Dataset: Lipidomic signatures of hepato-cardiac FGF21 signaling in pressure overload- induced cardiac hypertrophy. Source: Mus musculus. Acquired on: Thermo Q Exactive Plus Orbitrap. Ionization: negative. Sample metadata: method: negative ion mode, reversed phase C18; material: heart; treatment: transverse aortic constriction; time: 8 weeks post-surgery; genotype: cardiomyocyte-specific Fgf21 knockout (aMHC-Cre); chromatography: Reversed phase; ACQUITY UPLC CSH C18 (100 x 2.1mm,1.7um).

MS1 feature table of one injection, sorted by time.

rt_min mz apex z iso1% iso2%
7.67 198.9408 3.8e5 - - -
7.67 200.9391 2.8e5 - - -
7.67 203.9401 2.6e5 - - -
7.67 355.0202 1.1e5 - - -
7.67 405.0175 7.7e4 - - -
7.67 451.0393 7.4e4 - - -
7.67 569.0238 7.3e4 - - -
7.67 383.0156 7.1e4 - - -
7.67 337.0297 7.1e4 - - -
7.67 437.0235 6.5e4 - - -
7.67 543.0467 5.9e4 - - -
7.67 649.0322 5.8e4 - - -
7.68 155.8857 3.5e5 - - -
7.68 864.6124 8.8e4 - - -
7.71 160.8849 2.3e5 - - -
7.73 158.8848 3.6e5 - - -
7.73 159.8836 3.3e5 - - -
7.73 163.8864 2.2e5 - - -
7.73 221.8781 1.6e5 - - -
7.73 887.5654 1.3e5 - - -
7.73 206.9717 1.1e5 - - -
7.74 192.8894 3.9e5 - - -
7.74 993.5734 2.8e5 1 49 -
7.74 157.8840 1.9e5 - - -
7.74 178.8871 1.5e5 - - -
7.74 218.8772 1.4e5 - - -
7.74 230.9311 1.0e5 - - -
7.74 1029.5255 9.2e4 - - -
7.74 515.0507 7.8e4 - - -
7.75 219.8779 3.6e5 - - -
7.75 186.8869 3.1e5 - - -
7.75 220.8768 2.5e5 - - -
7.75 834.5564 2.2e5 - - -
7.75 946.5802 1.7e5 - - -
7.75 871.5689 1.6e5 - - -
7.75 913.5809 1.5e5 - - -
7.75 465.0179 1.0e5 - - -
7.75 487.0205 9.8e4 - - -
7.75 235.9303 8.3e4 - - -
7.75 163.8880 8.1e4 - - -
7.77 216.8788 3.3e5 - - -
7.77 224.8794 2.2e5 - - -
7.77 824.4453 9.4e4 - - -
7.77 563.0153 7.8e4 - - -
7.78 1027.5229 2.8e5 - - -
7.78 870.4458 2.1e5 1 87 60
7.78 1026.5230 1.9e5 - - -
7.78 180.9723 1.7e5 - - -
7.78 176.8864 1.4e5 - - -
7.78 877.7381 1.2e5 - - -
7.78 862.5620 1.1e5 - - -
7.78 583.0388 8.9e4 - - -
7.78 327.2331 7.2e4 - - -
7.78 154.9728 7.2e4 - - -
7.78 231.0046 6.7e4 - - -
7.78 585.0566 6.1e4 - - -
7.80 896.5862 3.7e5 1 27 -
7.80 900.3932 2.5e5 - - -
7.81 283.2641 1.1e5 - - -
7.81 212.9972 7.6e4 - - -
7.81 356.9992 7.3e4 - - -
7.81 173.0807 7.1e4 - - -
7.82 992.5692 3.8e5 - - -
7.82 838.4331 1.9e5 1 40 -
7.82 1028.5234 1.8e5 - - -
7.82 898.3945 1.8e5 - - -
7.84 311.1634 1.4e5 - - -
7.84 233.0038 1.1e5 - - -
7.84 192.9882 9.5e4 - - -
7.84 947.5822 9.0e4 - - -
7.84 793.5493 8.4e4 - - -
7.84 301.0115 7.4e4 - - -
7.84 513.0362 6.9e4 - - -
7.84 755.5340 6.7e4 - - -
7.84 180.8893 6.4e4 - - -
7.85 279.1714 9.4e4 - - -
7.85 715.5759 8.2e4 - - -
7.85 505.0117 6.1e4 - - -
7.86 920.4112 1.1e5 - - -
7.86 238.9318 7.8e4 - - -
7.86 928.4116 7.2e4 - - -
7.86 279.1636 6.8e4 - - -
7.86 411.0104 6.1e4 - - -
7.88 766.5397 3.2e5 1 48 -
7.88 206.9416 3.0e5 - - -
7.88 180.8583 1.2e5 - - -
7.88 469.0296 9.1e4 - - -
7.88 515.0149 7.9e4 - - -
7.88 159.0551 7.0e4 - - -
7.88 401.0427 5.9e4 - - -
7.89 926.4114 2.0e5 - - -
7.89 864.4503 1.9e5 - - -
7.89 923.4112 1.4e5 1 90 88
7.89 896.4599 1.0e5 - - -
7.89 730.6193 9.9e4 - - -
7.89 579.0279 7.1e4 - - -
7.89 283.0011 6.4e4 - - -
7.90 1482.0914 1.4e5 1 74 -
7.90 491.0336 6.1e4 - - -
7.91 897.4583 2.3e5 1 55 -
7.92 768.5322 1.3e5 - - -
7.92 865.4527 1.2e5 - - -
7.92 177.8878 7.5e4 - - -
7.92 177.8588 6.9e4 - - -
7.92 421.0119 6.2e4 - - -
7.94 926.4927 9.8e4 - - -
7.94 333.0182 6.8e4 - - -
7.95 718.5403 3.5e5 1 36 -
7.95 892.5383 1.7e5 1 51 -
7.95 832.7522 1.1e5 - - -
7.95 787.5503 1.0e5 - - -
7.95 353.0246 7.7e4 - - -
7.95 593.0434 7.5e4 - - -
7.95 611.0341 7.4e4 - - -
7.95 481.0126 6.2e4 - - -
7.96 833.7588 2.9e5 - - -
7.96 836.5813 1.7e5 1 56 -
7.96 255.2329 1.0e5 - - -
7.96 246.9997 1.0e5 - - -
7.96 415.0213 8.4e4 - - -
7.96 850.5976 7.9e4 - - -
7.96 224.9951 7.6e4 - - -
7.96 319.0022 7.2e4 - - -
7.96 218.1292 7.0e4 - - -
7.96 718.5168 6.3e4 - - -
7.97 927.4906 1.7e5 1 89 -
7.97 355.0202 1.3e5 - - -
7.98 814.5977 2.5e5 1 47 15
7.98 795.5511 2.3e5 1 38 -
7.98 846.5480 7.0e4 1 56 -
7.99 162.8871 8.3e4 - - -
7.99 369.0361 7.1e4 - - -
7.99 381.0199 6.4e4 - - -
8.00 236.9952 6.4e4 - - -
8.00 308.9978 6.3e4 - - -
8.00 293.1794 5.8e4 - - -
8.01 273.0167 9.9e4 - - -
8.01 264.9906 7.0e4 - - -
8.01 503.0148 6.9e4 - - -
8.01 182.9864 6.1e4 - - -
8.03 839.6190 9.1e4 1 67 -
8.03 305.0230 8.6e4 - - -
8.03 265.0105 6.8e4 - - -
8.03 777.5542 6.5e4 - - -
8.03 162.9976 6.1e4 - - -
8.04 844.5963 7.4e4 - - -
8.04 219.0043 7.1e4 - - -
8.04 166.0861 7.0e4 - - -
8.05 175.8876 9.0e4 - - -
8.05 172.8886 8.2e4 - - -
8.05 180.9882 8.0e4 - - -
8.05 212.9972 7.7e4 - - -
8.05 341.8576 6.4e4 - - -
8.06 859.5881 2.9e5 1 60 -
8.06 236.9298 1.4e5 - - -
8.06 154.9729 1.1e5 - - -
8.06 342.8553 9.0e4 - - -
8.06 253.1193 7.1e4 - - -
8.08 762.6007 1.6e5 - - -
8.08 745.5414 1.2e5 - - -
8.08 233.9302 1.0e5 - - -
8.08 219.1132 8.3e4 - - -
8.08 197.0022 7.2e4 - - -
8.08 385.0115 6.2e4 - - -
8.08 659.0357 6.1e4 - - -
8.08 449.0237 6.1e4 - - -
8.08 573.0370 5.9e4 - - -
8.09 234.9291 1.1e5 - - -
8.09 259.0008 8.9e4 - - -
8.09 209.0035 7.3e4 - - -
8.09 541.0308 6.9e4 - - -
8.09 923.4743 6.2e4 - - -
8.11 164.8879 1.4e5 - - -
8.11 843.5934 1.4e5 - - -
8.11 221.1289 9.9e4 - - -
8.11 742.6322 8.3e4 - - -
8.11 200.9971 7.7e4 - - -
8.11 222.9993 7.0e4 - - -
8.11 479.0339 6.7e4 - - -
8.11 427.0210 6.0e4 - - -
8.11 567.0278 5.9e4 - - -
8.12 161.8882 8.6e4 - - -
8.12 156.0653 6.2e4 - - -
8.14 863.5660 1.5e5 - - -
8.14 193.9257 1.0e5 - - -
8.14 847.4421 1.0e5 - - -
8.14 866.5928 8.9e4 1 66 -
8.14 230.9879 6.8e4 - - -
8.14 1460.0978 6.4e4 - - -
8.14 224.9977 5.9e4 - - -
8.15 158.8918 3.8e5 - - -
8.15 850.5612 1.8e5 1 57 -
8.15 351.0090 8.6e4 - - -
8.15 245.0039 7.0e4 - - -
8.15 267.0062 6.1e4 - - -
8.15 445.0320 6.0e4 - - -
8.16 161.8844 3.9e5 - - -
8.16 838.5609 3.2e5 1 54 -
8.16 953.5064 3.0e5 1 56 27
8.16 808.5881 2.1e5 - - -
8.16 872.5644 1.5e5 1 61 -
8.16 798.4400 1.4e5 1 38 -
8.16 356.9992 6.5e4 - - -
8.16 545.0252 6.2e4 - - -
8.17 198.9408 4.0e5 - - -
8.17 842.5927 1.2e5 - - -
8.17 1458.0909 1.1e5 1 101 -
8.17 864.5698 1.0e5 - - -
8.17 235.1084 8.5e4 - - -
8.17 212.9972 7.1e4 - - -
8.17 207.0042 6.7e4 - - -
8.17 565.0486 6.5e4 - - -
8.19 918.5545 3.1e5 1 59 23
8.19 821.5667 2.8e5 1 55 -
8.19 230.9880 7.9e4 - - -
8.19 455.0144 7.7e4 - - -
8.19 537.0181 6.8e4 - - -
8.19 741.5931 6.3e4 - - -
8.20 824.5821 9.4e4 - - -
8.20 543.0464 6.9e4 - - -
8.22 818.5710 3.7e5 1 64 -
8.22 952.5075 2.1e5 - - -
8.23 751.5485 2.9e5 - - -
8.23 373.0110 1.0e5 - - -
8.23 437.0232 8.0e4 - - -
8.23 429.0369 6.9e4 - - -
8.23 861.5933 6.4e4 - - -
8.23 501.0364 6.4e4 - - -
8.24 763.6041 9.3e4 - - -
8.24 337.0297 8.9e4 - - -
8.24 569.0239 8.6e4 - - -
8.24 281.2487 7.5e4 - - -
8.24 403.0213 6.3e4 - - -
8.24 483.0088 6.2e4 - - -
8.24 413.0257 6.1e4 - - -
8.26 827.6285 2.0e5 1 50 -
8.26 241.0101 1.2e5 - - -
8.26 909.4590 1.0e5 1 56 -
8.26 752.5521 9.2e4 - - -
8.26 339.0085 8.0e4 - - -
8.26 231.0046 7.9e4 - - -
8.26 297.1464 7.1e4 - - -
8.26 169.0070 7.0e4 - - -
8.26 509.0241 6.6e4 - - -
8.26 300.9918 6.6e4 - - -
8.26 368.9994 6.5e4 - - -
8.26 235.1448 6.3e4 - - -
8.26 347.0338 6.0e4 - - -
8.26 251.1400 5.9e4 - - -
8.27 696.4880 1.2e5 - - -
8.27 341.0040 1.0e5 - - -
8.27 405.0173 9.8e4 - - -
8.27 174.9549 8.0e4 - - -
8.27 419.0330 7.7e4 - - -
8.27 615.0459 7.1e4 - - -
8.27 826.5612 7.1e4 - - -
8.27 226.9942 6.9e4 - - -
8.27 234.9995 6.8e4 - - -
8.27 363.0093 6.4e4 - - -
8.27 467.0337 6.1e4 - - -
8.27 309.1746 6.1e4 - - -
8.27 936.4105 6.0e4 - - -
8.27 221.1176 5.9e4 - - -
8.27 161.8883 5.8e4 - - -
8.28 862.5608 9.5e4 - - -
8.28 714.3858 7.4e4 - - -
8.28 507.0286 6.5e4 - - -
8.30 599.5009 3.8e5 1 36 -
8.30 212.9970 8.3e4 - - -
8.30 675.0468 7.4e4 - - -
8.30 572.4820 5.8e4 - - -
8.31 860.4544 2.5e5 1 64 -
8.31 726.6456 9.1e4 - - -
8.31 536.5048 7.6e4 - - -
8.31 371.0152 7.4e4 - - -
8.31 551.0334 7.2e4 - - -
8.31 180.8548 6.7e4 - - -
8.31 164.9956 6.7e4 - - -
8.31 307.0022 6.4e4 - - -
8.31 195.0065 6.0e4 - - -
8.31 647.0526 5.8e4 - - -
8.32 808.5502 1.9e5 - - -
8.32 968.5695 1.8e5 1 70 -
8.32 178.8576 1.6e5 - - -
8.32 186.9977 1.3e5 - - -
8.32 200.8580 1.2e5 - - -
8.32 218.9879 1.1e5 - - -
8.32 938.4104 1.1e5 - - -
8.32 1002.5229 1.0e5 - - -
8.32 453.0184 8.4e4 - - -
8.32 641.0450 8.3e4 - - -
8.32 609.0382 7.6e4 - - -
8.32 623.0539 7.2e4 - - -
8.32 245.0041 6.7e4 - - -
8.32 613.0502 6.3e4 - - -
8.32 541.0505 6.2e4 - - -
8.32 297.2437 6.2e4 - - -
8.32 665.0437 6.2e4 - - -
8.32 211.8491 6.0e4 - - -
8.34 177.8588 2.0e5 - - -
8.34 401.0060 9.8e4 - - -
8.34 922.5797 7.3e4 - - -
8.34 559.0409 6.2e4 - - -
8.35 317.0065 9.5e4 - - -
8.35 387.0269 8.2e4 - - -
8.35 433.0118 7.7e4 - - -
8.35 599.0347 6.8e4 - - -
8.35 862.5965 5.9e4 - - -
8.36 1003.5225 1.7e5 1 80 -
8.36 250.9945 1.1e5 - - -
8.36 381.0198 8.8e4 - - -
8.36 152.9956 6.7e4 - - -
8.36 493.0493 6.1e4 - - -
8.37 262.9949 6.9e4 - - -
8.37 235.0029 5.8e4 - - -
8.38 844.5643 2.1e5 - - -
8.38 871.5830 1.9e5 1 64 -
8.38 209.8489 1.2e5 - - -
8.38 383.0154 9.5e4 - - -
8.38 283.0007 9.1e4 - - -
8.38 204.9885 8.7e4 - - -
8.38 365.0245 7.3e4 - - -
8.38 181.0859 6.3e4 - - -
8.38 363.0290 6.1e4 - - -
8.38 154.9912 6.0e4 - - -
8.39 809.5538 1.2e5 - - -
8.39 824.4536 1.1e5 - - -
8.39 505.0324 8.1e4 - - -
8.39 643.0402 7.8e4 - - -
8.40 767.5433 1.5e5 - - -
8.40 529.0306 9.8e4 - - -
8.40 331.0226 8.7e4 - - -
8.40 188.9970 7.3e4 - - -
8.41 210.8476 1.5e5 - - -
8.41 219.8778 1.3e5 - - -
8.41 206.8498 8.3e4 - - -
8.41 555.0288 7.9e4 - - -
8.41 298.1564 7.5e4 - - -
8.41 179.8561 7.4e4 - - -
8.41 545.0257 6.8e4 - - -
8.41 619.0419 6.6e4 - - -
8.43 174.8596 2.0e5 - - -
8.43 367.0039 1.0e5 - - -
8.44 795.5731 3.4e5 - - -
8.44 726.5354 1.8e5 - - -
8.45 795.5546 2.2e5 - - -
8.45 972.4288 1.2e5 - - -
8.46 349.0128 1.8e5 - - -
8.46 834.5661 1.3e5 - - -
8.46 267.0096 1.2e5 - - -
8.46 786.5459 1.1e5 - - -
8.46 182.8554 1.0e5 - - -
8.48 938.4708 2.9e5 - - -
8.48 176.8578 1.1e5 - - -
8.48 790.8128 1.0e5 - - -
8.49 283.2642 2.3e5 - - -
8.49 889.5802 2.0e5 - - -
8.51 858.5281 2.4e5 1 58 -
8.51 908.4648 2.0e5 - - -
8.51 463.0224 9.4e4 - - -
8.53 791.2736 1.8e5 - - -
8.54 801.6129 2.8e5 1 41 -
8.54 789.8124 2.1e5 - - -
8.55 846.5505 1.4e5 - - -
8.55 327.2331 1.3e5 - - -
8.56 178.8575 2.0e5 - - -
8.56 201.8580 1.2e5 - - -
8.58 883.6180 3.1e5 - - -
8.58 177.8588 2.7e5 - - -
8.58 495.0285 8.3e4 - - -
8.59 180.8583 3.5e5 - - -
8.59 209.8489 1.5e5 - - -
8.59 182.8605 1.4e5 - - -
8.59 179.8590 1.3e5 - - -
8.59 210.8479 1.1e5 - - -
8.59 349.0134 1.0e5 - - -
8.59 849.4576 8.9e4 - - -
8.59 589.0322 8.7e4 - - -
8.59 848.4552 8.6e4 - - -
8.59 244.8228 8.6e4 - - -
8.59 487.0212 7.7e4 - - -
8.59 317.0070 6.9e4 - - -
8.59 623.0543 6.4e4 - - -
8.61 246.8236 1.7e5 - - -
8.61 212.8486 1.7e5 - - -
8.61 176.8582 1.2e5 - - -
8.61 240.8249 1.1e5 - - -
8.61 222.9994 7.0e4 - - -
8.61 700.5301 6.9e4 - - -
8.61 527.0350 6.3e4 - - -
8.61 399.0098 6.1e4 - - -
8.63 892.6083 3.7e5 - - -
8.63 243.8239 1.1e5 - - -
8.63 1003.5234 7.4e4 - - -
8.63 894.6152 6.9e4 - - -
8.63 333.8566 6.7e4 - - -
8.64 860.5912 2.3e5 1 33 -
8.64 736.5299 2.0e5 1 54 -
8.64 365.0247 7.1e4 - - -
8.64 251.1401 6.5e4 - - -
